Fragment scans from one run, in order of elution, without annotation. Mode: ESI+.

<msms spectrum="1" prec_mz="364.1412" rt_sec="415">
<mass_to_charge>102.0839 105.0400 108.0531 109.0853 123.0735 130.0685 138.9978 142.0715 143.0869 153.0729 155.0761 171.0782 280.1722 302.1183 313.0977 315.0772 320.1214 328.1772 331.1502 334.2058 337.2352 347.0650 348.1314 352.0333 360.9475 362.1233</mass_to_charge>
<height>0.38 0.42 0.60 0.20 0.53 0.43 0.14 0.56 0.44 1.00 0.19 0.27 0.55 0.33 0.19 0.13 0.28 0.62 0.50 0.50 0.56 0.45 0.48 0.28 0.13 0.59</height>
</msms>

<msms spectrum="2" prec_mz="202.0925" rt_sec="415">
<mass_to_charge>92.0546 100.1021 103.0546 104.0434 113.0304 114.9680 115.0578 116.0678 117.0578 117.9318 118.0632 120.0465 128.0455 129.0538 130.0624 131.0678 132.0704 134.0412 140.0403 142.0856 142.1696 143.0762 155.0626 160.0775 161.0815 169.0735</mass_to_charge>
<height>0.05 0.04 0.16 0.06 0.05 0.05 1.00 0.12 0.41 0.06 0.21 0.06 0.16 0.06 0.34 0.11 0.14 0.05 0.05 0.07 0.05 0.27 0.07 0.15 0.04 0.03</height>
</msms>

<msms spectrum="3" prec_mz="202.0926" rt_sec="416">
<mass_to_charge>90.0325 94.0628 102.0435 103.0512 104.0511 105.0671 107.0549 115.0559 116.0610 117.0566 122.0702 126.0447 128.0458 130.0652 131.9943 132.0760 142.0648 143.0711 160.0723 161.0715</mass_to_charge>
<height>0.04 0.05 0.09 0.12 0.14 0.12 0.08 1.00 0.17 0.36 0.04 0.04 0.07 0.67 0.04 0.13 0.11 0.35 0.12 0.04</height>
</msms>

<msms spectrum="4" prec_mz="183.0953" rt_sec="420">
<mass_to_charge>89.0343 114.0438 115.0537 116.0547 128.0599 140.0478 141.0587 183.0924</mass_to_charge>
<height>0.04 0.04 1.00 0.16 0.04 0.06 0.05 0.10</height>
</msms>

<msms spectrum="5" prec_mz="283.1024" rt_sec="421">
<mass_to_charge>118.0448 136.0669 147.1008 196.1304 265.0850 267.1177 267.2814 281.1706</mass_to_charge>
<height>0.28 0.25 0.29 0.30 0.21 1.00 0.11 0.24</height>
</msms>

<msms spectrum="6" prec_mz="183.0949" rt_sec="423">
<mass_to_charge>114.0443 115.0536 116.0545 128.0606 140.0486 141.0564 183.0949</mass_to_charge>
<height>0.04 1.00 0.17 0.04 0.06 0.06 0.11</height>
</msms>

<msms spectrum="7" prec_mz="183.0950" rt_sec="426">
<mass_to_charge>113.0357 114.0428 115.0535 116.0546 128.0583 140.0491 141.0564 183.0943</mass_to_charge>
<height>0.03 0.04 1.00 0.17 0.04 0.07 0.06 0.12</height>
</msms>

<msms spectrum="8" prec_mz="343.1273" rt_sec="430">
<mass_to_charge>105.0269 108.0755 109.0022 109.0739 110.1018 136.0345 138.0850 160.0953 183.0994 226.0431 262.1262 263.2516 281.1260 297.7108 306.1812 311.1328 324.0944 325.1326 330.0874 341.1564 341.3452 343.1316</mass_to_charge>
<height>0.05 0.04 0.04 0.06 0.04 0.05 0.04 0.05 0.05 0.05 0.04 0.05 0.03 0.06 0.05 0.05 0.04 0.03 0.01 0.06 0.03 1.00</height>
</msms>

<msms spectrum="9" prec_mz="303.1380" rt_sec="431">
<mass_to_charge>96.0449 102.0887 109.0296 110.0238 115.0388 120.0388 130.0596 167.0624 169.0712 170.0703 219.1844 257.0838 264.0886 267.0958 280.7180 283.1103 284.1111 284.8869 285.1025 287.1622 301.1379 303.1423</mass_to_charge>
<height>0.20 0.07 0.19 0.13 0.18 0.18 0.15 0.20 0.14 0.26 0.03 0.09 0.06 0.07 0.02 0.16 0.22 0.06 0.19 0.12 0.32 1.00</height>
</msms>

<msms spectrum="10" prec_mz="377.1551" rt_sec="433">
<mass_to_charge>95.0599 136.0578 144.0404 146.0737 216.0974 266.1112 277.0958 297.0849 297.1883 317.1501 318.1365 345.1316 346.1303 348.1945 349.0718 352.1866 359.1717 360.0789 361.0026 375.2419 377.1559</mass_to_charge>
<height>0.02 0.06 0.02 0.02 0.04 0.02 0.02 0.02 0.02 0.03 0.02 0.48 0.05 0.01 0.02 0.02 0.02 0.02 0.02 0.02 1.00</height>
</msms>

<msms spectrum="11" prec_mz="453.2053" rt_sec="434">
<mass_to_charge>109.0258 125.0762 275.9907 283.1427 289.0967 293.1719 311.8410 312.1301 316.0958 327.8223 356.0551 360.0953 360.1993 361.1241 366.2213 392.6785 397.1006 412.1304 450.8840 451.1783</mass_to_charge>
<height>0.80 0.59 0.58 0.50 0.35 0.50 0.17 0.45 0.45 0.15 0.41 0.64 0.35 0.44 0.30 0.45 0.61 0.55 0.15 1.00</height>
</msms>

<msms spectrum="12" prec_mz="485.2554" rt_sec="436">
<mass_to_charge>132.0979 141.0724 152.1046 260.0643 263.3196 291.0656 307.1095 358.0965 364.1479 390.0663 390.1853 419.1980 455.5460 469.2023 478.9060</mass_to_charge>
<height>1.00 0.48 0.52 0.54 0.09 0.39 0.41 0.39 0.48 0.21 0.17 0.34 0.05 0.34 0.32</height>
</msms>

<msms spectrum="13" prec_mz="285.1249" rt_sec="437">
<mass_to_charge>81.9403 91.0449 115.0545 116.0487 117.0494 120.0417 130.0651 163.0179 167.0619 169.0692 193.0674 256.0652 267.0718 268.1341 283.1127 285.1206</mass_to_charge>
<height>0.02 0.09 0.08 0.08 0.08 0.07 0.10 0.08 0.09 0.04 0.13 0.10 0.10 0.07 0.08 1.00</height>
</msms>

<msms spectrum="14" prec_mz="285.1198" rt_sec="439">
<mass_to_charge>94.0585 118.0594 130.0683 131.0970 251.1021 255.1009 267.1113 268.1824 283.1193 283.1983</mass_to_charge>
<height>0.21 0.38 1.00 0.37 0.06 0.36 0.23 0.11 0.38 0.27</height>
</msms>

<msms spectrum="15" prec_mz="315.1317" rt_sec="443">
<mass_to_charge>136.0595 270.0872 283.1055 284.1079 285.1158 313.1450</mass_to_charge>
<height>0.03 0.09 1.00 0.21 0.07 0.03</height>
</msms>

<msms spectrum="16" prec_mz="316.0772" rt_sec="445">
<mass_to_charge>130.0581 136.0595 211.0855 265.0964 270.0861 271.0934 283.1067 284.1030</mass_to_charge>
<height>0.05 0.05 0.03 0.03 0.45 0.08 1.00 0.30</height>
</msms>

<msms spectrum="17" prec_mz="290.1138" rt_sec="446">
<mass_to_charge>105.0413 107.0694 115.0547 119.0788 128.0642 140.8686 167.0709 247.1192 256.0973 258.0280 260.0697 264.0792 272.0978 273.1569 278.0578</mass_to_charge>
<height>0.27 0.35 1.00 0.41 0.52 0.18 0.33 0.33 0.13 0.45 0.32 0.08 0.28 0.34 0.42</height>
</msms>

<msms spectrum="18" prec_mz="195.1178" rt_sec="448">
<mass_to_charge>93.0497 94.0587 95.0580 107.0605 108.0737 109.0956 117.0569 118.0520 120.0697 121.0754 122.0825 123.0897 124.0972 133.0743 134.0846 135.0910 136.0992 149.1080 150.1085 177.1035</mass_to_charge>
<height>0.04 0.07 0.10 0.37 0.11 0.03 0.04 0.04 0.05 0.64 0.35 0.43 0.07 0.16 0.06 0.09 0.03 1.00 0.12 0.05</height>
</msms>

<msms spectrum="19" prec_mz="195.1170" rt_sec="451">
<mass_to_charge>94.0603 95.0592 96.0701 107.0606 108.0675 121.0737 122.0826 123.0897 124.0957 133.0754 134.0839 135.0909 139.0853 149.1076 150.1093 177.1024</mass_to_charge>
<height>0.06 0.07 0.04 0.23 0.09 0.40 0.21 0.36 0.04 0.08 0.04 0.08 0.04 1.00 0.11 0.06</height>
</msms>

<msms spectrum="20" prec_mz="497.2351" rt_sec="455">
<mass_to_charge>110.0691 113.0163 113.0710 130.0370 254.0904 263.1160 288.1229 293.1154 302.1495 303.1060 305.0696 309.1143 311.1094 323.1771 325.2386 326.0751 326.8812 330.1365 351.1587 354.1556 358.7697 373.1238 381.1162 383.1201 396.0839 419.1721 436.1194 438.8378 451.1126 465.1070 478.1802 479.1440 494.3125 494.9449 495.2651 497.2333</mass_to_charge>
<height>0.01 0.01 0.01 0.01 0.01 0.01 0.01 0.01 0.01 0.01 0.01 0.01 0.01 0.01 0.01 0.01 0.01 0.01 0.01 0.01 0.01 0.01 0.01 0.01 0.01 0.01 0.01 0.01 0.01 0.01 0.01 0.01 0.01 0.01 0.02 1.00</height>
</msms>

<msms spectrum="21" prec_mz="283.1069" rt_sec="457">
<mass_to_charge>94.0680 95.0801 97.0715 103.0459 107.0600 110.0590 116.0617 121.0716 122.0800 124.0652 124.9018 130.0677 130.9869 133.8350 158.0641 159.8960 258.0698 265.1224 265.8293 267.1158 267.8968 269.0868 280.1680 281.1252</mass_to_charge>
<height>0.23 0.14 0.21 0.14 0.31 0.22 0.13 0.19 0.04 0.17 0.04 1.00 0.05 0.05 0.51 0.06 0.08 0.10 0.09 0.41 0.05 0.07 0.16 0.55</height>
</msms>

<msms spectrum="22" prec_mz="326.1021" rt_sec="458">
<mass_to_charge>86.0543 95.0528 100.0602 105.0677 112.0953 120.0663 124.0560 128.0629 130.0666 155.0699 249.1050 262.1099 264.0616 266.0970 279.1108 283.1155 288.1143 289.9850 291.0995 292.0707 293.0604 293.2081 294.0869 298.1006 306.3410 307.1711 308.0907 309.1527 311.1441 324.1262</mass_to_charge>
<height>0.09 0.09 0.07 0.04 0.07 0.07 0.11 0.07 0.19 0.10 0.07 0.04 0.05 0.16 0.05 0.05 0.04 0.03 0.07 0.10 0.45 0.05 0.05 0.06 0.05 0.07 1.00 0.13 0.08 0.14</height>
</msms>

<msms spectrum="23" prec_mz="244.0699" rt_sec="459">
<mass_to_charge>92.0449 97.0076 98.0010 99.0232 103.0531 106.0593 113.0264 126.0375 127.0398 128.0407 130.0627</mass_to_charge>
<height>0.03 0.12 0.14 0.32 0.10 0.05 0.08 1.00 0.08 0.06 0.12</height>
</msms>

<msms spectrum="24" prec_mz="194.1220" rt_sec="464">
<mass_to_charge>91.0507 93.0637 102.0452 103.0518 121.0637 122.0656</mass_to_charge>
<height>0.10 0.03 0.04 0.28 1.00 0.09</height>
</msms>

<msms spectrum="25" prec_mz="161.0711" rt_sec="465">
<mass_to_charge>92.0176 104.0509 105.0450 108.0428 115.0363 116.0469 118.0514 120.0515 132.0683 133.0675 134.0795 161.0671</mass_to_charge>
<height>0.32 0.97 0.74 0.46 0.26 0.41 0.89 0.66 0.65 0.66 0.66 1.00</height>
</msms>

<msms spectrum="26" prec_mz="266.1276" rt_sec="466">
<mass_to_charge>91.0452 98.0591 103.0427 107.0911 109.0563 111.0498 113.0135 115.0538 117.0471 117.1520 120.1087 121.0777 123.0819 126.0386 127.0518 128.0518 129.0538 130.0789 131.0877 135.0292 137.0067 143.0746 147.0625 153.0613 154.0666 155.0863 163.0882 181.0987 248.1127 266.1278</mass_to_charge>
<height>0.05 0.08 0.04 0.04 0.04 0.04 0.03 0.04 0.05 0.02 0.04 0.03 0.09 0.01 0.08 0.05 0.04 0.04 0.05 0.04 0.01 0.02 0.04 0.02 0.23 0.05 0.03 0.03 0.03 1.00</height>
</msms>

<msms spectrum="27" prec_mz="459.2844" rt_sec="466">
<mass_to_charge>109.1002 119.0455 126.0662 136.0620 244.1578 249.1187 251.1013 258.0760 264.0898 265.1184 266.1851 268.1749 272.0899 282.1373 320.1308 322.1300 322.2815 324.2499 338.2459 340.2781 342.2331 348.1259 350.2496 353.2102 360.1602 368.1212 371.1167 397.2119 408.1840 427.1334 428.1420 439.2054 440.2325 443.2141 457.1906 459.2800</mass_to_charge>
<height>0.03 0.03 0.04 0.07 0.03 0.04 0.04 0.03 0.08 0.03 0.04 0.04 0.03 0.05 0.05 0.04 0.04 0.06 0.03 0.09 0.04 0.04 0.03 0.03 0.10 0.04 0.03 0.03 0.03 0.04 0.08 0.03 0.06 0.03 0.06 1.00</height>
</msms>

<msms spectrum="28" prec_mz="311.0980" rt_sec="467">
<mass_to_charge>72.8975 96.0747 96.9968 98.0775 103.0500 105.0678 106.0672 108.0553 109.0756 115.0724 117.0673 121.0608 130.0740 132.1592 135.0888 145.0601 168.0886 195.1216 259.0943 261.1550 262.0527 263.0683 265.1894 267.1055 277.1645 291.1330 292.1407 293.0912 294.0543 295.0979 295.1628 309.1558</mass_to_charge>
<height>0.16 0.39 0.56 0.40 0.52 0.47 0.40 0.61 0.41 0.43 0.49 0.49 0.59 0.16 0.69 0.43 0.40 0.30 0.47 0.37 0.10 0.55 0.54 0.76 0.51 0.76 0.84 0.88 0.36 0.37 0.43 1.00</height>
</msms>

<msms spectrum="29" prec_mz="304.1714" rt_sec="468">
<mass_to_charge>96.0591 97.0730 119.0364 120.0703 123.0885 132.0825 134.1332 135.0724 136.0630 142.0828 258.1099 270.0676 271.1787 271.8666 272.0918 276.0981 284.1055 285.8251 286.0010 286.1152 287.0995 288.1719 301.1370 301.8861</mass_to_charge>
<height>0.11 0.32 0.29 0.09 0.35 0.27 0.04 0.28 1.00 0.37 0.17 0.29 0.21 0.09 0.29 0.23 0.26 0.04 0.09 0.24 0.55 0.35 0.10 0.09</height>
</msms>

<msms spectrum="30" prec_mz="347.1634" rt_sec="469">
<mass_to_charge>53.9456 91.0549 97.0434 105.0308 111.0551 119.0332 121.0688 130.0652 222.0645 250.0850 255.1025 257.1078 259.0917 272.0891 272.3326 280.0984 281.0788 282.1082 283.1483 285.1491 287.1254 290.0577 301.0794 303.1405 306.0696 314.1185 316.2552 319.2365 320.8996 327.1197 328.2388 329.1534 330.1461 331.1545 345.0917 347.1625</mass_to_charge>
<height>0.02 0.03 0.02 0.03 0.03 0.02 0.02 0.06 0.03 0.01 0.02 0.03 0.02 0.03 0.02 0.03 0.06 0.02 0.02 0.08 0.03 0.02 0.02 0.03 0.02 0.03 0.03 0.02 0.01 0.05 0.04 0.20 0.07 0.05 0.01 1.00</height>
</msms>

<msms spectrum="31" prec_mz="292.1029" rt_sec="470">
<mass_to_charge>107.0966 111.0417 115.0407 120.0778 136.0554 146.0639 152.0542 159.1118 181.0977 248.1614 255.7589 263.1263 268.3297 273.0900 275.1022 275.1888 275.3103 276.1132 279.1007 290.0997</mass_to_charge>
<height>0.29 0.30 0.31 0.30 0.63 0.24 0.21 0.29 0.16 0.23 0.22 0.28 0.06 0.20 0.15 0.24 0.12 0.26 0.19 1.00</height>
</msms>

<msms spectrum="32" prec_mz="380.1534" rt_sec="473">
<mass_to_charge>93.0507 94.0621 98.0555 105.0375 106.0730 124.0010 130.0600 248.1326 250.1227 256.9919 262.0768 265.1228 266.0821 267.0913 275.1398 290.1201 302.1270 314.1082 315.1394 316.0746 316.1842 320.1138 321.0900 322.1747 327.0494 329.0876 332.1196 334.2037 349.1767 361.1520 362.1699 363.0885 363.1697 364.1276 378.1473 380.1547</mass_to_charge>
<height>0.09 0.13 0.13 0.10 0.06 0.08 0.14 0.07 0.09 0.14 0.11 0.10 0.38 0.06 0.13 0.13 0.09 0.10 0.19 0.19 0.13 0.07 0.07 0.13 0.06 0.06 0.05 0.13 0.08 0.28 0.27 0.09 0.07 0.16 0.56 1.00</height>
</msms>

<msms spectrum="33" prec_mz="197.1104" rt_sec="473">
<mass_to_charge>86.0527 89.0341 92.0431 95.0468 97.0699 98.0601 102.0389 103.0559 107.0629 109.0519 112.0693 114.0394 115.0529 116.0657 117.0670 121.0586 122.0671 124.0804 126.0479 128.0520 129.0567 130.0564 131.0723 134.0602 140.0461 144.0481 146.0603 147.0974 150.1082 152.1090 154.0735 155.0549 156.0773 167.0716 181.0776 182.0827</mass_to_charge>
<height>0.18 0.17 0.21 0.20 0.15 0.44 0.57 0.13 0.28 0.19 0.14 0.37 1.00 0.19 0.16 0.33 0.15 0.22 0.19 0.30 0.52 0.31 0.14 0.12 0.22 0.13 0.20 0.16 0.19 0.29 0.89 0.23 0.26 0.21 0.38 0.29</height>
</msms>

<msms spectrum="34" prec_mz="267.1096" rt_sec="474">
<mass_to_charge>91.0638 94.0620 103.0519 105.0263 106.0723 107.0491 115.0493 123.0593 129.9760 130.0683 130.1445 136.0612 137.0636 194.0831 202.2057 240.0786 249.0614 250.1397 250.2980 251.0986 265.0896</mass_to_charge>
<height>0.05 0.26 0.74 0.33 0.23 0.29 0.45 0.21 0.05 0.47 0.20 1.00 0.22 0.23 0.21 0.23 0.20 0.16 0.03 0.19 0.15</height>
</msms>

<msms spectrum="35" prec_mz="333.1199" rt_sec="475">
<mass_to_charge>92.0411 93.0693 103.0713 104.0454 105.0626 122.0718 128.0803 129.0764 130.0641 131.0644 131.1277 132.0743 142.0790 146.0787 154.0569 157.9920 158.0982 229.0012 231.1230 249.1083 260.0578 261.1695 271.0850 285.1198 288.1270 289.1225 304.1457 307.1485 308.1159 314.1145 315.1120 316.0725 317.1889 331.1287 333.1216</mass_to_charge>
<height>0.03 0.03 0.02 0.05 0.03 0.05 0.02 0.03 0.39 0.08 0.01 0.03 0.02 0.03 0.02 0.02 0.03 0.04 0.03 0.02 0.03 0.03 0.02 0.02 0.03 0.02 0.02 0.02 0.01 0.01 0.07 0.03 0.02 0.11 1.00</height>
</msms>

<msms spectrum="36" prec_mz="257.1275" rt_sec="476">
<mass_to_charge>93.0495 94.0545 115.9909 119.0622 126.0891 135.0474 139.0526 147.0852 154.0612 240.7635</mass_to_charge>
<height>1.00 0.46 0.13 0.24 0.22 0.41 0.33 0.48 0.38 0.38</height>
</msms>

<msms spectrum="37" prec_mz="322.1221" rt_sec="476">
<mass_to_charge>117.0625 128.0306 131.0880 135.0523 136.0736 167.0479 168.0626 177.0446 179.0814 240.7907 255.8584 258.1100 258.1698 262.1507 263.1549 285.7578 286.1718 292.1051 296.0797 297.9626 303.2052 304.1101 305.0768 308.1492 320.1319</mass_to_charge>
<height>0.37 0.20 0.12 0.63 0.39 0.40 0.32 0.33 0.40 0.12 0.23 0.56 0.46 0.44 0.43 0.17 0.45 0.38 0.19 0.44 0.45 0.95 0.39 0.67 1.00</height>
</msms>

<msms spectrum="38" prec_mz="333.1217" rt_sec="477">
<mass_to_charge>103.0482 106.0441 110.0340 123.0877 130.0640 131.0704 133.0439 146.0590 147.0554 158.0663 186.0578 193.8185 273.1456 287.1113 296.0754 303.1670 314.1606 316.0993 317.0856 317.1861 331.1429 333.1252</mass_to_charge>
<height>0.03 0.01 0.01 0.01 0.40 0.05 0.02 0.03 0.01 0.07 0.02 0.02 0.01 0.02 0.02 0.01 0.02 0.04 0.01 0.02 0.01 1.00</height>
</msms>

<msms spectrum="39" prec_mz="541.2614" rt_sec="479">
<mass_to_charge>94.0267 131.0553 136.0754 138.0932 216.0059 259.0605 263.0993 271.0732 286.0962 291.1060 293.1227 294.1078 296.0923 298.2113 310.0790 311.1573 313.1210 322.0932 335.1512 336.0742 358.1658 365.1420 367.0919 370.1560 371.1540 389.2117 410.1116 467.1441 471.8531 500.9716 506.8870 517.9514 538.2206 539.2041 539.4521 541.2612</mass_to_charge>
<height>0.02 0.02 0.02 0.02 0.02 0.02 0.02 0.02 0.02 0.02 0.01 0.02 0.02 0.02 0.02 0.01 0.01 0.02 0.01 0.02 0.01 0.02 0.02 0.02 0.02 0.02 0.02 0.01 0.01 0.02 0.02 0.02 0.02 0.03 0.02 1.00</height>
</msms>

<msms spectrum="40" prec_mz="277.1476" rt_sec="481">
<mass_to_charge>91.0465 95.0040 103.0494 105.0614 106.0575 107.0479 120.0564 121.9470 130.0652 132.0708 133.0176 134.9982 143.0611 143.8968 146.0773 166.0807 174.0717 257.7759 258.0916 260.0866 262.0512 275.1166</mass_to_charge>
<height>0.40 0.23 1.00 0.69 0.28 0.43 0.44 0.23 0.22 0.37 0.26 0.17 0.25 0.06 0.23 0.30 0.19 0.15 0.29 0.60 0.30 0.19</height>
</msms>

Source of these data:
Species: Bacteria (unidentified marine isolate)
Mass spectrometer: micrOTOF-Q II
Sample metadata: method: C18 reverse phase, ESI positive, micrOTOF-Q II; material: bacterial culture extract; medium: A1 liquid medium; extract: ethyl acetate; insecticidal activity class: C
Project: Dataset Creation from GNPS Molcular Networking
